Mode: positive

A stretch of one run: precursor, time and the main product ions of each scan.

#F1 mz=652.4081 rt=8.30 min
{"x": [171.110, 189.118, 199.135, 223.099, 242.157, 323.196, 357.225, 367.109, 387.206, 509.879, 534.381, 617.801, 633.458, 637.471, 649.454, 650.398, 650.437, 652.405],
 "rel_int": [6, 7, 8, 8, 6, 7, 6, 10, 7, 6, 6, 8, 6, 8, 17, 6, 17, 100]}

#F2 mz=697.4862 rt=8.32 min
{"x": [261.131, 283.263, 305.258, 309.280, 338.249, 383.304, 480.302, 609.871, 630.385, 638.934, 654.434, 693.945, 694.452, 694.949, 695.437, 695.492, 695.951, 697.487],
 "rel_int": [2, 2, 2, 3, 2, 2, 2, 2, 2, 2, 2, 2, 4, 3, 8, 5, 4, 100]}

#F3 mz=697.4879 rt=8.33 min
{"x": [81.067, 133.084, 177.112, 220.146, 227.207, 239.237, 309.279, 310.286, 311.292, 657.442, 675.431, 679.483, 693.503, 694.442, 695.441, 695.513, 695.952, 697.485],
 "rel_int": [3, 6, 4, 4, 3, 3, 9, 4, 4, 3, 4, 4, 3, 8, 18, 9, 4, 100]}

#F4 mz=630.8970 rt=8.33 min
{"x": [163.153, 171.133, 227.201, 274.105, 311.295, 343.211, 373.226, 377.233, 389.274, 561.363, 563.284, 624.410, 627.397, 627.473, 627.724, 627.914, 628.408, 630.901],
 "rel_int": [12, 18, 55, 11, 11, 11, 12, 22, 11, 12, 12, 13, 15, 28, 10, 14, 18, 100]}

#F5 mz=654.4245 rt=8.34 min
{"x": [147.116, 195.030, 221.125, 227.202, 309.284, 311.298, 381.230, 399.234, 416.931, 483.381, 637.478, 651.406, 651.449, 651.513, 651.924, 651.958, 652.416, 654.427],
 "rel_int": [8, 8, 9, 20, 12, 16, 13, 18, 11, 11, 10, 19, 27, 14, 8, 10, 33, 100]}

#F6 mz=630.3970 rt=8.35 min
{"x": [108.089, 177.121, 215.159, 227.132, 227.195, 228.203, 261.112, 311.296, 316.190, 384.305, 411.359, 416.131, 453.378, 611.446, 627.359, 628.416, 628.465, 630.401],
 "rel_int": [13, 18, 12, 12, 17, 20, 13, 20, 16, 13, 29, 13, 13, 15, 13, 29, 13, 100]}

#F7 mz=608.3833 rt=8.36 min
{"x": [123.116, 153.089, 171.139, 211.126, 227.198, 239.148, 311.260, 373.257, 377.198, 394.335, 441.256, 467.378, 586.387, 604.902, 605.429, 605.900, 606.410, 608.383],
 "rel_int": [7, 6, 7, 7, 15, 9, 7, 6, 6, 6, 6, 9, 6, 7, 15, 9, 12, 100]}

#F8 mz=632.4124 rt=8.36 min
{"x": [221.145, 227.202, 228.203, 259.161, 311.300, 336.267, 411.349, 427.356, 467.113, 538.501, 590.877, 629.438, 629.483, 629.937, 629.994, 630.384, 630.435, 632.410],
 "rel_int": [4, 22, 5, 5, 11, 4, 4, 4, 5, 4, 4, 10, 8, 7, 4, 5, 12, 100]}

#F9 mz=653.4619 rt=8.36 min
{"x": [123.112, 125.095, 231.108, 271.194, 311.293, 399.245, 483.363, 487.375, 494.277, 495.373, 639.470, 649.452, 650.459, 650.651, 651.453, 651.495, 651.905, 653.454],
 "rel_int": [11, 11, 10, 9, 10, 14, 14, 8, 12, 8, 14, 10, 16, 11, 32, 18, 10, 100]}

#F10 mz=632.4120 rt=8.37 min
{"x": [137.104, 147.118, 175.081, 199.117, 227.202, 273.192, 305.162, 306.146, 313.259, 387.286, 463.806, 619.321, 629.409, 629.451, 629.926, 630.147, 630.443, 632.410],
 "rel_int": [5, 6, 6, 5, 22, 8, 5, 5, 5, 5, 5, 6, 11, 8, 11, 6, 18, 100]}

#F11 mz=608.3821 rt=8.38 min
{"x": [89.056, 129.050, 157.098, 170.125, 181.158, 187.132, 227.201, 261.239, 306.204, 309.286, 329.241, 333.229, 467.366, 469.218, 605.429, 606.419, 606.531, 608.380],
 "rel_int": [14, 9, 12, 10, 10, 9, 49, 9, 12, 15, 10, 10, 9, 10, 19, 25, 10, 100]}

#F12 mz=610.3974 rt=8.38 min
{"x": [117.093, 124.084, 183.107, 227.203, 307.263, 323.083, 329.239, 411.358, 412.373, 423.366, 556.439, 607.390, 607.461, 607.925, 608.385, 608.728, 608.887, 610.398],
 "rel_int": [4, 3, 3, 10, 4, 7, 4, 13, 3, 4, 4, 5, 13, 14, 15, 3, 6, 100]}

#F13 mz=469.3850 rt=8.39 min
{"x": [109.065, 109.102, 119.085, 123.038, 143.082, 165.091, 181.122, 191.062, 259.206, 278.198, 282.275, 298.283, 304.807, 425.292, 432.124, 437.321, 467.512, 469.381],
 "rel_int": [7, 8, 6, 6, 8, 9, 7, 7, 8, 7, 6, 7, 8, 6, 8, 7, 9, 100]}

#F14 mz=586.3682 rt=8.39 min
{"x": [89.055, 117.087, 127.149, 133.089, 165.130, 227.199, 235.041, 236.140, 269.153, 317.172, 411.364, 424.265, 570.358, 583.424, 583.464, 584.101, 584.415, 586.366],
 "rel_int": [5, 7, 6, 4, 5, 31, 4, 5, 5, 5, 7, 5, 5, 11, 4, 6, 4, 100]}

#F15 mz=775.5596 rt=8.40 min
{"x": [99.080, 117.090, 175.134, 283.259, 325.215, 696.941, 738.485, 745.507, 771.505, 771.601, 772.003, 772.457, 772.526, 773.002, 773.528, 773.716, 773.992, 775.556],
 "rel_int": [5, 4, 4, 3, 3, 3, 3, 3, 13, 3, 5, 3, 6, 5, 10, 3, 8, 100]}

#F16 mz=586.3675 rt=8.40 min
{"x": [89.056, 115.072, 128.114, 136.040, 152.067, 210.198, 227.204, 227.237, 228.206, 231.140, 275.110, 455.987, 461.258, 558.020, 583.388, 583.430, 584.461, 586.370],
 "rel_int": [29, 16, 15, 17, 18, 17, 76, 15, 15, 18, 18, 22, 16, 38, 28, 28, 25, 100]}

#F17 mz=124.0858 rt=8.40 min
{"x": [83.061, 107.059, 111.947, 115.964, 124.086],
 "rel_int": [6, 2, 2, 2, 100]}

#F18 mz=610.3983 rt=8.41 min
{"x": [137.133, 227.200, 238.145, 311.299, 323.089, 353.195, 373.251, 409.347, 411.363, 423.199, 429.386, 589.008, 607.287, 607.433, 607.919, 608.404, 608.454, 610.397],
 "rel_int": [3, 11, 3, 3, 4, 3, 6, 4, 7, 3, 3, 3, 4, 9, 5, 7, 4, 100]}

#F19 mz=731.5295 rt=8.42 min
{"x": [140.114, 227.162, 247.833, 279.211, 293.198, 309.288, 311.304, 339.325, 349.168, 527.675, 597.470, 723.973, 728.959, 729.423, 729.483, 729.504, 729.964, 731.530],
 "rel_int": [2, 2, 2, 2, 2, 2, 2, 2, 2, 2, 2, 2, 4, 2, 5, 6, 4, 100]}

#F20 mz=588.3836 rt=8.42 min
{"x": [118.095, 227.201, 235.139, 241.157, 281.862, 310.318, 361.189, 409.344, 427.363, 544.953, 558.009, 569.360, 585.398, 585.439, 586.047, 586.381, 586.869, 588.383],
 "rel_int": [3, 8, 3, 3, 3, 2, 2, 4, 4, 2, 7, 3, 4, 4, 4, 13, 7, 100]}

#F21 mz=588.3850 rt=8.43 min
{"x": [89.057, 147.115, 227.197, 228.206, 308.103, 325.278, 333.176, 393.351, 409.340, 410.360, 558.021, 585.426, 585.457, 585.897, 586.042, 586.366, 586.409, 588.386],
 "rel_int": [3, 3, 12, 3, 3, 2, 2, 3, 3, 3, 3, 2, 2, 3, 8, 5, 4, 100]}

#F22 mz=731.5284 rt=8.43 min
{"x": [157.104, 161.136, 195.146, 233.117, 307.263, 309.282, 340.333, 391.238, 401.218, 419.221, 696.473, 727.997, 728.463, 728.537, 729.451, 729.507, 729.563, 731.530],
 "rel_int": [2, 3, 3, 3, 3, 4, 5, 3, 3, 3, 3, 3, 3, 4, 6, 6, 4, 100]}

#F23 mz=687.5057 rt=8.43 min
{"x": [250.971, 268.004, 297.076, 299.059, 307.259, 309.280, 311.294, 375.205, 445.127, 684.420, 684.478, 684.519, 684.962, 685.383, 685.448, 685.492, 685.970, 687.501],
 "rel_int": [2, 2, 3, 2, 3, 2, 4, 3, 2, 3, 3, 3, 5, 3, 6, 9, 3, 100]}

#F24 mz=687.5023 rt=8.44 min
{"x": [123.082, 181.153, 185.152, 203.113, 211.145, 227.123, 288.156, 305.153, 312.295, 374.283, 414.116, 441.248, 516.209, 678.043, 684.472, 684.969, 685.485, 687.503],
 "rel_int": [1, 1, 1, 1, 1, 2, 1, 1, 2, 1, 1, 1, 1, 1, 3, 3, 9, 100]}

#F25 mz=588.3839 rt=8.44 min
{"x": [117.091, 118.093, 129.936, 133.085, 153.048, 173.093, 188.008, 195.216, 227.203, 427.354, 428.369, 433.409, 558.013, 585.420, 585.463, 586.051, 586.413, 588.383],
 "rel_int": [6, 5, 5, 8, 5, 5, 5, 5, 5, 12, 5, 5, 13, 6, 7, 11, 8, 100]}

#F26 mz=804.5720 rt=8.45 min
{"x": [117.090, 175.132, 183.120, 184.074, 185.119, 186.123, 215.146, 233.176, 244.170, 273.191, 302.205, 309.281, 311.290, 409.299, 801.566, 802.000, 802.555, 803.020],
 "rel_int": [42, 22, 14, 63, 15, 32, 44, 19, 20, 18, 17, 26, 13, 13, 100, 13, 42, 19]}

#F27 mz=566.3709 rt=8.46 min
{"x": [145.100, 164.112, 213.105, 227.204, 228.202, 271.264, 285.206, 295.193, 310.283, 329.223, 329.305, 330.233, 519.437, 563.403, 564.358, 564.418, 564.548, 566.371],
 "rel_int": [1, 1, 1, 7, 3, 1, 2, 2, 1, 1, 1, 1, 1, 4, 3, 3, 1, 100]}

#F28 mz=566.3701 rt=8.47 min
{"x": [111.076, 149.140, 197.131, 215.131, 227.199, 279.121, 281.183, 285.205, 293.172, 295.182, 411.357, 525.409, 563.378, 563.451, 563.889, 564.358, 564.476, 566.370],
 "rel_int": [2, 1, 2, 1, 5, 1, 1, 4, 1, 2, 2, 1, 2, 2, 1, 3, 2, 100]}

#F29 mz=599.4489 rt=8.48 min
{"x": [82.073, 121.065, 145.123, 180.108, 203.020, 246.072, 271.168, 275.168, 299.178, 344.226, 407.706, 560.513, 561.510, 595.889, 596.727, 597.416, 597.461, 599.451],
 "rel_int": [2, 2, 2, 2, 3, 2, 2, 3, 2, 2, 3, 3, 2, 2, 2, 5, 5, 100]}

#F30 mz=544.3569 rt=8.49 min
{"x": [81.027, 124.995, 130.056, 133.086, 147.951, 188.105, 209.131, 225.070, 227.201, 244.168, 263.170, 302.216, 356.929, 478.360, 501.323, 541.400, 542.372, 544.359],
 "rel_int": [5, 4, 4, 4, 4, 7, 4, 4, 5, 4, 6, 5, 4, 6, 5, 5, 7, 100]}

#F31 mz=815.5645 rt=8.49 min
{"x": [79.049, 133.081, 175.138, 184.034, 184.073, 215.131, 226.039, 309.285, 423.287, 731.471, 811.526, 811.576, 812.029, 812.538, 813.034, 813.536, 814.014, 815.559],
 "rel_int": [5, 4, 5, 4, 25, 7, 5, 11, 5, 7, 18, 11, 6, 27, 11, 22, 5, 100]}

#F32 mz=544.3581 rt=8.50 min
{"x": [99.081, 109.066, 121.060, 133.085, 200.129, 215.146, 227.813, 265.090, 302.191, 310.057, 337.248, 409.250, 472.308, 530.986, 542.269, 542.371, 542.853, 544.363],
 "rel_int": [3, 4, 4, 8, 3, 3, 4, 4, 3, 4, 4, 3, 4, 3, 4, 6, 4, 100]}

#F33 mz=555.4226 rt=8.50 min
{"x": [99.073, 155.111, 167.110, 178.141, 179.141, 205.190, 223.099, 253.177, 289.158, 293.139, 295.185, 305.245, 411.378, 519.526, 552.295, 552.869, 553.357, 555.421],
 "rel_int": [2, 3, 2, 2, 2, 2, 2, 2, 2, 2, 2, 2, 2, 2, 2, 2, 3, 100]}

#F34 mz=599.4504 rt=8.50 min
{"x": [136.117, 181.162, 311.297, 319.189, 345.213, 349.241, 371.183, 379.348, 411.372, 419.339, 588.895, 596.372, 596.436, 596.482, 597.256, 597.389, 597.447, 599.449],
 "rel_int": [4, 4, 6, 4, 6, 4, 5, 4, 8, 5, 5, 6, 4, 6, 5, 8, 7, 100]}

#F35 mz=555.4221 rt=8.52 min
{"x": [99.041, 101.095, 125.088, 133.083, 151.072, 153.088, 227.201, 294.173, 383.330, 423.356, 552.037, 552.390, 552.890, 553.303, 553.336, 553.410, 553.508, 555.424],
 "rel_int": [3, 4, 6, 3, 4, 3, 3, 4, 4, 4, 5, 6, 5, 5, 5, 5, 6, 100]}

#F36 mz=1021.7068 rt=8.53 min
{"x": [133.090, 227.202, 270.104, 307.269, 311.291, 412.999, 523.358, 933.132, 935.577, 937.085, 941.620, 991.790, 1017.697, 1017.736, 1018.706, 1019.665, 1019.751, 1021.707],
 "rel_int": [2, 3, 2, 2, 2, 2, 2, 2, 2, 2, 2, 2, 2, 2, 4, 2, 3, 100]}

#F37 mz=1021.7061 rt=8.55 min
{"x": [228.206, 309.277, 325.265, 411.185, 758.927, 766.995, 829.509, 930.214, 938.591, 1016.105, 1017.639, 1017.690, 1018.145, 1018.295, 1018.654, 1018.744, 1019.640, 1021.710],
 "rel_int": [5, 5, 4, 4, 4, 5, 4, 4, 5, 4, 9, 9, 6, 5, 5, 4, 5, 100]}

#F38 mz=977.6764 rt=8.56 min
{"x": [221.142, 228.208, 283.269, 301.053, 309.282, 524.306, 777.508, 901.654, 973.664, 973.710, 974.168, 974.607, 974.667, 974.758, 975.132, 975.647, 975.710, 977.679],
 "rel_int": [1, 4, 2, 1, 1, 1, 2, 1, 3, 3, 1, 2, 4, 1, 1, 2, 3, 100]}

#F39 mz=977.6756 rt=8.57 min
{"x": [228.205, 293.194, 309.280, 324.154, 715.507, 777.490, 778.496, 892.066, 973.633, 973.688, 973.746, 974.312, 974.663, 974.737, 975.619, 975.692, 976.149, 977.680],
 "rel_int": [2, 2, 2, 2, 1, 2, 1, 1, 1, 3, 3, 2, 2, 2, 2, 2, 2, 100]}

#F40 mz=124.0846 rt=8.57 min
{"x": [83.062, 84.039, 84.066, 124.086],
 "rel_int": [3, 3, 1, 100]}

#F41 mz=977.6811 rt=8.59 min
{"x": [160.112, 213.143, 229.210, 255.125, 321.247, 369.157, 395.133, 479.381, 507.276, 539.239, 671.312, 691.458, 928.120, 973.640, 974.739, 975.632, 975.687, 977.676],
 "rel_int": [4, 5, 4, 7, 5, 5, 5, 5, 4, 4, 5, 5, 6, 9, 4, 16, 9, 100]}

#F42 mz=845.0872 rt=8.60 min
{"x": [99.075, 184.073, 307.266, 309.274, 310.279, 323.261, 353.240, 841.568, 841.634, 841.718, 842.046, 842.094, 842.526, 842.598, 843.033, 843.080, 843.568, 845.084],
 "rel_int": [8, 14, 6, 12, 5, 5, 5, 14, 8, 5, 5, 6, 12, 19, 8, 8, 22, 100]}

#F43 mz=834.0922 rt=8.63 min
{"x": [117.089, 175.133, 184.073, 214.136, 215.146, 233.176, 244.166, 272.177, 273.186, 309.282, 331.219, 389.261, 830.525, 831.021, 831.541, 831.598, 832.236, 832.566],
 "rel_int": [100, 94, 21, 22, 49, 28, 78, 22, 31, 26, 25, 23, 22, 30, 41, 30, 52, 44]}

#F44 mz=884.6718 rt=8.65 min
{"x": [100.084, 135.115, 227.198, 256.154, 316.214, 541.904, 689.434, 707.452, 739.368, 880.580, 880.817, 880.937, 881.095, 881.557, 881.622, 881.959, 882.551, 884.662],
 "rel_int": [9, 15, 100, 9, 9, 9, 13, 10, 10, 31, 15, 17, 15, 31, 30, 9, 23, 56]}

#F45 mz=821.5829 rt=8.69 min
{"x": [99.078, 108.086, 117.088, 133.084, 146.113, 175.133, 215.124, 227.199, 233.182, 736.971, 737.492, 817.557, 817.897, 818.237, 818.582, 818.820, 819.555, 821.576],
 "rel_int": [26, 19, 37, 16, 20, 22, 16, 100, 21, 17, 22, 30, 25, 24, 21, 20, 48, 19]}

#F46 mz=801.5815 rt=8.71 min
{"x": [209.116, 263.243, 309.274, 387.200, 529.043, 532.365, 612.431, 633.481, 758.014, 770.020, 797.604, 797.828, 798.208, 798.283, 798.552, 799.531, 799.576, 801.574],
 "rel_int": [7, 7, 8, 12, 9, 8, 7, 7, 7, 8, 9, 7, 8, 7, 16, 21, 27, 100]}

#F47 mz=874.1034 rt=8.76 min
{"x": [87.042, 116.079, 184.075, 283.260, 285.195, 307.259, 309.281, 311.290, 472.365, 791.024, 817.907, 865.261, 870.071, 870.588, 871.039, 871.600, 871.678, 874.109],
 "rel_int": [11, 9, 13, 12, 11, 16, 27, 13, 9, 12, 11, 9, 17, 26, 9, 21, 11, 100]}

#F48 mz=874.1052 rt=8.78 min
{"x": [175.135, 184.066, 188.119, 267.177, 309.279, 314.122, 359.275, 537.287, 790.526, 813.036, 817.887, 870.076, 870.602, 871.217, 871.580, 872.132, 872.597, 874.101],
 "rel_int": [11, 10, 8, 11, 12, 8, 8, 8, 14, 8, 14, 33, 16, 8, 36, 9, 43, 100]}

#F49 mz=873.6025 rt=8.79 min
{"x": [184.078, 233.175, 273.186, 309.277, 311.177, 324.266, 611.400, 708.475, 789.013, 791.020, 869.582, 870.075, 870.575, 871.080, 871.131, 871.619, 872.075, 873.602],
 "rel_int": [6, 7, 9, 7, 6, 7, 6, 7, 6, 8, 31, 33, 45, 7, 10, 29, 6, 100]}

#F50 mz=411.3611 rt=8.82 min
{"x": [81.067, 127.126, 131.080, 137.136, 149.143, 177.119, 185.144, 186.818, 187.040, 207.173, 215.181, 243.201, 267.272, 303.233, 379.298, 409.239, 409.374, 411.360],
 "rel_int": [8, 8, 9, 18, 7, 8, 9, 8, 8, 9, 8, 8, 10, 8, 8, 9, 9, 100]}

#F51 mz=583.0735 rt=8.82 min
{"x": [81.029, 97.063, 100.083, 175.012, 186.107, 215.144, 244.157, 287.948, 314.296, 411.357, 412.368, 467.305, 496.822, 525.355, 554.362, 558.014, 580.413, 581.444],
 "rel_int": [8, 6, 7, 6, 6, 6, 6, 7, 7, 100, 29, 8, 6, 6, 6, 7, 11, 10]}

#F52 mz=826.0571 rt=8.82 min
{"x": [81.030, 99.081, 101.056, 101.094, 259.200, 309.278, 344.901, 441.346, 667.282, 809.475, 822.042, 822.523, 823.583, 824.033, 824.191, 824.344, 824.527, 826.046],
 "rel_int": [16, 10, 26, 17, 10, 36, 10, 10, 11, 10, 16, 14, 50, 14, 13, 10, 26, 100]}

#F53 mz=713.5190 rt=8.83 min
{"x": [89.060, 175.136, 193.136, 211.147, 283.265, 297.185, 301.301, 309.282, 395.204, 503.334, 503.602, 511.979, 589.388, 709.541, 710.463, 711.431, 711.488, 713.519],
 "rel_int": [6, 6, 7, 5, 5, 7, 6, 6, 5, 5, 6, 6, 6, 8, 7, 6, 10, 100]}

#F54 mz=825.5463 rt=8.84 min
{"x": [101.057, 117.090, 184.086, 207.125, 255.156, 307.270, 309.277, 323.253, 408.986, 607.370, 746.512, 777.533, 821.536, 822.565, 823.034, 823.532, 823.597, 825.541],
 "rel_int": [22, 19, 12, 13, 13, 27, 37, 12, 13, 14, 12, 12, 13, 17, 13, 21, 14, 100]}

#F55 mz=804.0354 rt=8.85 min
{"x": [99.078, 117.088, 137.105, 175.129, 184.069, 259.175, 264.188, 291.219, 307.275, 309.277, 310.282, 323.258, 737.507, 783.871, 801.530, 801.566, 802.005, 802.531],
 "rel_int": [31, 73, 37, 62, 34, 32, 35, 32, 36, 96, 50, 32, 47, 32, 94, 100, 45, 65]}

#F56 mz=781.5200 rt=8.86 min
{"x": [117.092, 149.093, 177.113, 185.091, 267.175, 279.234, 307.268, 309.281, 373.191, 389.249, 492.285, 609.462, 777.932, 778.332, 778.498, 779.573, 780.003, 781.523],
 "rel_int": [18, 13, 15, 10, 20, 12, 28, 20, 10, 11, 12, 10, 9, 11, 16, 18, 15, 100]}

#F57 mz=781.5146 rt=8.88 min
{"x": [115.073, 117.088, 215.129, 263.155, 285.286, 309.277, 311.294, 342.217, 709.024, 777.554, 777.589, 777.995, 778.995, 779.043, 779.507, 779.557, 779.996, 781.519],
 "rel_int": [7, 10, 7, 7, 5, 23, 7, 7, 6, 6, 7, 11, 7, 9, 17, 17, 6, 100]}

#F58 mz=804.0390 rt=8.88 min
{"x": [99.078, 233.179, 307.259, 307.285, 309.279, 310.284, 311.873, 312.289, 324.261, 715.973, 718.461, 788.475, 800.032, 800.564, 801.514, 801.572, 802.528, 804.031],
 "rel_int": [15, 10, 9, 11, 21, 10, 9, 9, 11, 10, 10, 10, 14, 9, 11, 20, 39, 100]}

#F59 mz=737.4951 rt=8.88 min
{"x": [117.089, 123.043, 163.113, 175.132, 177.167, 251.829, 307.262, 309.276, 310.288, 323.256, 538.352, 672.825, 674.425, 734.459, 735.473, 735.541, 735.985, 737.485],
 "rel_int": [21, 8, 8, 11, 9, 10, 21, 25, 17, 11, 9, 9, 11, 15, 28, 20, 12, 100]}

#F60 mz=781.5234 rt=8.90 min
{"x": [89.057, 115.075, 157.119, 263.245, 307.264, 309.278, 310.280, 317.171, 385.206, 438.276, 626.329, 775.427, 777.509, 778.541, 778.565, 779.551, 780.000, 781.518],
 "rel_int": [12, 11, 9, 10, 16, 20, 27, 10, 12, 11, 10, 14, 16, 11, 11, 16, 20, 100]}

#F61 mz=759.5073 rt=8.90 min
{"x": [87.040, 99.078, 117.088, 137.105, 175.135, 222.142, 267.176, 279.223, 283.265, 307.265, 309.278, 443.267, 754.445, 755.993, 757.007, 757.514, 757.827, 759.505],
 "rel_int": [7, 6, 8, 7, 24, 6, 6, 6, 7, 27, 25, 6, 9, 7, 8, 24, 7, 100]}

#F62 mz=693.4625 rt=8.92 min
{"x": [89.059, 101.099, 125.080, 147.123, 175.133, 190.898, 215.149, 261.147, 283.256, 307.260, 309.279, 310.283, 380.235, 461.303, 691.442, 691.493, 691.942, 693.463],
 "rel_int": [18, 10, 10, 9, 10, 27, 11, 10, 12, 13, 20, 16, 10, 18, 26, 35, 12, 100]}

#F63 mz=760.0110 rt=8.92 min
{"x": [115.076, 125.107, 147.118, 162.128, 235.150, 307.265, 308.270, 309.273, 310.285, 323.257, 407.268, 472.999, 525.314, 705.449, 757.539, 758.013, 758.500, 760.015],
 "rel_int": [9, 12, 9, 9, 9, 10, 9, 15, 14, 9, 8, 9, 9, 11, 26, 17, 26, 100]}

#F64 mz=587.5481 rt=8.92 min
{"x": [115.071, 117.089, 131.073, 137.112, 141.094, 157.053, 161.116, 215.155, 309.951, 353.322, 393.312, 413.965, 421.245, 423.232, 475.985, 558.010, 585.391, 587.541],
 "rel_int": [15, 8, 6, 5, 5, 6, 6, 8, 7, 6, 5, 5, 5, 6, 7, 19, 13, 100]}

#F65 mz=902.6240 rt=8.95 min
{"x": [263.149, 284.813, 333.217, 347.160, 417.233, 572.391, 701.845, 733.404, 818.387, 845.619, 898.404, 898.580, 899.584, 900.651, 900.730, 901.060, 901.118, 902.626],
 "rel_int": [6, 6, 11, 6, 6, 8, 7, 6, 7, 7, 7, 13, 9, 14, 7, 8, 8, 100]}

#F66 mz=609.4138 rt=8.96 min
{"x": [108.087, 153.091, 182.118, 215.147, 236.075, 247.828, 261.128, 282.703, 311.216, 329.239, 433.257, 514.352, 527.783, 588.514, 598.520, 606.421, 607.409, 609.407],
 "rel_int": [12, 13, 12, 18, 11, 12, 11, 11, 12, 18, 12, 14, 12, 13, 12, 12, 16, 100]}

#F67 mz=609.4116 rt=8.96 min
{"x": [97.080, 108.085, 207.094, 213.113, 231.135, 244.171, 285.205, 310.274, 312.220, 329.126, 329.227, 351.233, 353.252, 520.811, 565.902, 589.541, 606.426, 607.393],
 "rel_int": [43, 42, 40, 49, 57, 56, 54, 44, 53, 40, 79, 54, 39, 100, 50, 78, 69, 89]}

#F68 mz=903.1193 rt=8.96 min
{"x": [161.120, 273.193, 309.278, 345.189, 395.264, 485.268, 572.518, 733.221, 824.532, 899.598, 900.146, 900.584, 900.647, 901.180, 901.242, 901.534, 901.604, 903.127],
 "rel_int": [6, 7, 12, 7, 7, 7, 7, 7, 7, 7, 9, 9, 20, 7, 8, 10, 28, 100]}

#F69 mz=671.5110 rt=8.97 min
{"x": [95.084, 127.112, 144.077, 173.108, 173.129, 183.142, 206.134, 263.163, 309.283, 415.247, 415.946, 519.855, 526.273, 533.000, 657.480, 669.449, 669.555, 671.515],
 "rel_int": [8, 10, 11, 8, 8, 7, 8, 10, 18, 10, 8, 9, 9, 8, 8, 18, 12, 100]}

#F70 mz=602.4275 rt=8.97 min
{"x": [81.029, 108.083, 118.096, 175.133, 215.149, 234.159, 253.045, 260.235, 272.174, 294.179, 317.176, 331.227, 411.361, 412.355, 487.329, 556.443, 599.481, 600.447],
 "rel_int": [12, 12, 10, 9, 26, 8, 11, 9, 10, 8, 17, 8, 100, 17, 12, 10, 10, 8]}

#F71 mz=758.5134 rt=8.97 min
{"x": [133.084, 140.918, 179.144, 233.171, 234.843, 235.151, 309.277, 323.261, 434.298, 466.375, 521.303, 699.747, 736.495, 754.540, 755.499, 755.543, 756.010, 756.444],
 "rel_int": [23, 21, 21, 25, 29, 26, 100, 31, 21, 23, 22, 24, 21, 20, 22, 32, 40, 27]}

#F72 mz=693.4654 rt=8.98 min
{"x": [82.943, 87.042, 107.044, 190.898, 243.154, 263.232, 283.261, 309.271, 310.278, 337.246, 343.286, 380.458, 506.764, 507.417, 604.199, 622.982, 691.482, 693.466],
 "rel_int": [13, 20, 11, 15, 14, 29, 21, 26, 12, 12, 12, 12, 12, 12, 12, 12, 32, 100]}

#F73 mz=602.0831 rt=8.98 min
{"x": [81.030, 117.096, 157.104, 186.125, 214.146, 234.185, 239.184, 251.177, 266.177, 389.253, 411.361, 412.367, 413.372, 429.519, 496.843, 558.026, 598.846, 599.402],
 "rel_int": [7, 5, 8, 6, 4, 5, 6, 4, 5, 5, 100, 46, 9, 4, 4, 4, 4, 6]}

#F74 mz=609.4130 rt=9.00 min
{"x": [81.029, 117.090, 159.123, 215.147, 233.193, 244.160, 247.828, 283.263, 285.204, 295.156, 329.228, 362.243, 425.365, 447.294, 605.462, 605.931, 607.402, 609.415],
 "rel_int": [9, 13, 8, 9, 10, 10, 9, 8, 9, 8, 25, 11, 9, 11, 10, 10, 12, 100]}
